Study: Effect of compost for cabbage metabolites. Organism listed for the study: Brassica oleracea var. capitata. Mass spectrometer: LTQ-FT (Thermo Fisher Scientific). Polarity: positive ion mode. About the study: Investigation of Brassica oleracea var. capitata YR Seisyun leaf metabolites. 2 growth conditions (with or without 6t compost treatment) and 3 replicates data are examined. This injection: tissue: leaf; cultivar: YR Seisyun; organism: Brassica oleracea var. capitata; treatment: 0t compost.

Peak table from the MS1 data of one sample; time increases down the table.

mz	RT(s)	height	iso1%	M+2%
818.370	3310	1.1e4	95	-
153.998	3310	1.1e4	-	-
1114.478	3310	9.1e3	80	-
1102.775	3310	9.1e3	-	-
405.209	3312	4.0e4	-	-
810.956	3312	3.8e4	-	-
819.417	3312	2.9e4	-	-
405.460	3312	2.8e4	-	-
154.001	3312	2.7e4	-	-
1081.224	3312	2.1e4	-	-
812.922	3312	1.3e4	-	-
811.942	3312	1.2e4	-	-
309.986	3312	1.1e4	-	-
609.324	3312	9.0e3	-	-
405.184	3312	8.7e3	-	-
267.951	3313	2.0e4	-	-
265.953	3313	1.8e4	-	-
541.612	3313	1.5e4	-	-
154.998	3313	1.3e4	-	-
154.997	3313	1.3e4	-	-
1122.549	3313	1.0e4	-	-
1114.523	3313	1.0e4	-	-
307.989	3316	2.2e4	-	-
267.950	3318	3.3e4	-	-
312.998	3322	4.3e4	-	-
310.003	3322	2.6e4	-	-
311.988	3322	2.1e4	23	-
307.989	3322	2.0e4	-	-
313.992	3322	1.6e4	-	-
608.274	3322	1.5e4	-	-
269.948	3322	1.5e4	-	-
154.999	3322	1.5e4	-	-
153.998	3322	1.4e4	-	-
309.986	3322	1.4e4	-	-
1102.616	3322	1.2e4	-	-
819.399	3322	1.0e4	-	-
154.002	3322	9.6e3	-	-
154.000	3323	2.0e4	-	-
626.345	3323	1.1e4	-	-
819.919	3323	1.0e4	-	-
